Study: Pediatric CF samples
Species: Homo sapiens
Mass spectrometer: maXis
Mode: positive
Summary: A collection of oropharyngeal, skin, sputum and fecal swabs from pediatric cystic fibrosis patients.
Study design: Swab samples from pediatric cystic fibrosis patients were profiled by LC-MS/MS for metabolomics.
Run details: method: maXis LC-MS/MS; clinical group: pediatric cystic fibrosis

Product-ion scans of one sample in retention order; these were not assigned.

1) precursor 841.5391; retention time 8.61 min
171.101 4
261.129 16
315.094 4
381.209 3
383.272 4
411.137 3
412.145 4
445.318 3
481.246 3
489.336 5
527.238 4
545.245 5
601.310 57
602.258 3
602.312 15
820.564 4
839.457 3
841.542 100

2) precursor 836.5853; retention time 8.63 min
133.085 11
141.164 25
177.110 14
203.126 10
273.246 19
301.118 10
371.221 19
411.133 11
415.252 10
459.270 9
503.311 13
577.515 11
601.309 100
602.301 9
819.560 82
820.554 61
821.571 28
833.512 12

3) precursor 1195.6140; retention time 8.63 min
163.076 3
209.118 3
321.169 3
409.299 3
507.263 3
601.308 22
602.309 7
603.308 4
613.405 3
617.297 100
618.303 36
619.294 7
621.461 3
651.596 3
666.079 3
709.813 3
731.754 5
836.356 3

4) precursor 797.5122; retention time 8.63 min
117.091 6
123.083 5
184.072 13
185.082 6
337.102 51
338.110 14
339.114 5
367.113 8
479.258 10
481.274 89
482.282 25
483.381 8
489.335 6
490.353 5
601.308 11
602.310 10
795.555 7
797.515 100

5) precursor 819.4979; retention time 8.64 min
87.036 4
219.100 4
255.146 5
296.207 3
307.187 4
339.118 4
365.134 38
366.146 7
395.025 6
459.271 6
479.262 15
481.279 14
521.344 4
533.296 4
619.584 5
637.585 5
817.486 5
819.498 100

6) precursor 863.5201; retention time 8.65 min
105.069 2
177.087 2
183.209 3
184.077 2
193.114 2
208.211 2
208.883 2
265.172 4
303.173 2
373.194 2
459.260 2
482.358 2
580.956 2
601.300 6
662.545 2
859.541 4
861.615 4
863.519 100

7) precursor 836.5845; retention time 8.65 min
117.088 8
133.087 20
141.164 10
177.113 19
184.072 16
257.076 8
261.131 9
273.238 19
275.080 8
371.215 9
459.271 11
481.279 15
503.299 10
601.305 60
602.312 12
819.555 100
820.561 33
821.552 13

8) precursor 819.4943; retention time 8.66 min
133.084 3
140.076 3
184.070 7
277.215 5
292.235 3
365.133 6
393.349 3
475.244 3
478.339 3
479.258 18
480.266 6
481.276 9
482.249 3
508.203 3
515.271 4
618.403 3
816.591 3
819.497 100

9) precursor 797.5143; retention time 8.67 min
133.084 5
184.074 9
217.104 4
233.174 5
313.270 4
337.107 7
338.106 7
367.111 9
445.312 4
481.273 31
482.275 5
483.380 11
484.377 4
589.309 6
601.312 5
776.556 4
795.519 12
797.515 100

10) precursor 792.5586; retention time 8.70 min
183.099 16
184.072 27
185.075 17
229.213 26
291.234 16
337.105 31
459.273 24
481.281 53
482.277 13
529.304 15
605.540 25
636.376 15
775.541 100
776.533 52
789.529 15
790.536 27
790.583 14
792.567 17

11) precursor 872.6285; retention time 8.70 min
89.061 9
165.163 5
175.081 5
177.113 9
288.167 7
309.277 100
310.277 19
335.302 8
371.234 5
377.219 5
484.374 6
489.300 6
601.314 10
676.370 7
682.365 6
775.448 6
855.412 5
872.618 13

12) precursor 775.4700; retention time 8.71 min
141.090 6
165.127 7
169.025 6
184.070 34
185.168 4
337.101 9
355.284 5
365.129 8
366.155 5
435.358 4
436.216 6
457.314 4
459.270 5
771.445 6
772.510 7
773.389 6
773.440 12
775.469 100

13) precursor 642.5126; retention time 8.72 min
115.076 9
133.086 29
149.058 8
177.114 13
275.196 9
283.269 8
291.198 9
299.292 20
300.299 10
325.196 34
326.195 27
337.102 52
338.104 28
355.116 9
377.192 8
435.210 9
640.421 100
640.932 56

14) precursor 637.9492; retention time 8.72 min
115.075 28
117.089 16
175.129 6
198.124 7
233.172 9
243.160 6
283.251 6
291.224 7
325.198 100
337.099 71
338.109 12
365.129 9
371.240 7
427.357 8
447.294 6
495.429 6
617.381 6
625.483 7

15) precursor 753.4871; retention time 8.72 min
86.105 4
133.086 7
184.072 14
227.125 4
323.085 4
357.259 4
361.272 5
365.130 5
401.288 14
409.301 4
436.221 4
437.293 4
438.354 7
439.314 4
507.268 4
733.500 5
751.513 8
753.487 100

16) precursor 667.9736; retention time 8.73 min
117.090 74
175.130 52
177.116 27
233.172 56
283.266 74
284.265 13
291.215 23
325.196 85
326.196 14
349.257 14
365.132 100
447.296 17
502.454 14
523.471 13
621.412 13
665.371 13
665.429 73
666.430 45

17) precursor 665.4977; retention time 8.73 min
115.075 21
117.090 49
157.121 22
175.132 49
215.138 14
233.174 47
291.214 12
325.196 49
365.136 100
366.137 18
367.266 13
521.448 27
522.459 18
523.473 21
662.457 12
663.363 17
663.450 51
663.521 12

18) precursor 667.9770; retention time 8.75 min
117.092 33
149.061 21
175.132 48
186.122 33
215.140 13
233.173 52
283.264 25
291.216 45
313.195 14
325.196 55
326.202 17
349.256 18
365.133 100
366.139 34
389.247 21
447.288 23
665.431 61
666.439 40

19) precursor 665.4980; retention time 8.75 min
117.091 66
157.118 24
175.133 72
186.123 24
233.173 78
291.215 35
309.231 29
325.198 25
326.199 32
349.252 20
365.130 100
407.301 19
447.298 25
521.455 57
522.457 42
523.464 19
563.400 23
663.436 35

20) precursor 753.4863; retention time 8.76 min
95.088 6
107.050 5
133.085 5
161.130 7
215.123 6
323.083 6
357.258 5
365.133 5
367.116 4
383.276 5
401.283 5
425.313 5
436.208 6
445.302 5
551.313 7
733.520 5
751.500 7
753.487 100

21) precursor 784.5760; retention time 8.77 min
89.062 4
133.087 12
177.111 4
184.072 55
185.077 5
273.257 2
291.266 3
309.279 100
310.281 19
353.305 3
355.311 2
435.326 2
506.359 2
551.319 4
767.545 2
768.560 3
782.542 2
784.586 4

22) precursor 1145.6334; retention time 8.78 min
177.109 3
377.264 4
545.274 3
551.314 14
615.320 7
616.335 4
617.216 4
617.302 100
618.306 21
619.317 4
681.672 3
684.424 3
865.469 4
1128.746 3
1141.608 5
1142.658 3
1142.704 3
1143.680 3

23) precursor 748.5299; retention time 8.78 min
111.117 6
133.085 7
141.165 5
184.072 48
220.116 5
229.226 5
231.071 4
273.242 5
337.107 7
365.134 6
435.212 21
699.504 5
731.508 14
732.505 14
745.510 100
746.511 67
746.612 5
748.536 6

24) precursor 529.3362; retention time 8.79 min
151.073 11
169.047 6
177.054 57
179.068 28
195.066 15
197.080 7
205.049 22
207.063 15
223.059 100
224.061 7
233.040 7
241.072 9
251.054 95
252.055 8
269.065 24
279.121 14
307.117 6
325.125 9

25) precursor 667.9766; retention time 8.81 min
115.077 18
117.090 100
175.133 94
186.122 33
215.145 19
233.174 76
291.214 30
325.197 25
331.218 26
365.136 52
366.143 19
389.250 25
447.291 25
505.337 31
563.375 24
621.425 17
665.437 41
666.445 26

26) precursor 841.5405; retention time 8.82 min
90.061 4
149.132 4
165.084 4
265.108 6
313.247 5
323.083 7
367.108 8
367.143 7
411.142 4
509.405 5
551.323 6
658.437 4
685.427 4
820.584 6
838.559 4
839.021 6
839.988 5
841.541 100

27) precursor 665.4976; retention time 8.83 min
117.090 74
157.114 22
175.132 100
186.120 26
204.151 20
233.173 92
291.219 57
309.274 22
325.197 20
365.134 40
366.135 17
389.247 25
407.297 32
447.294 37
505.335 18
521.455 41
522.462 23
563.376 19

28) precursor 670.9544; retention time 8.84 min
115.076 10
117.092 14
157.118 23
175.133 42
186.124 13
215.141 13
233.179 25
234.177 13
331.211 13
365.134 27
389.247 24
447.295 32
505.331 29
563.372 17
621.414 18
667.980 17
669.449 13
670.953 100

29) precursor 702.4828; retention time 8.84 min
95.084 4
163.077 6
175.132 4
184.073 75
185.070 5
309.281 4
311.283 5
319.110 7
327.186 4
337.267 9
339.288 15
349.052 4
350.057 4
365.137 5
415.250 5
687.482 15
699.461 4
702.480 100

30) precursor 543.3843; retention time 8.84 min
141.052 13
161.059 7
177.053 29
179.068 17
195.062 8
205.045 26
207.064 31
223.061 48
225.078 7
233.040 15
241.068 8
251.055 48
269.065 28
279.122 12
325.123 11
401.221 7
541.404 8
543.385 100
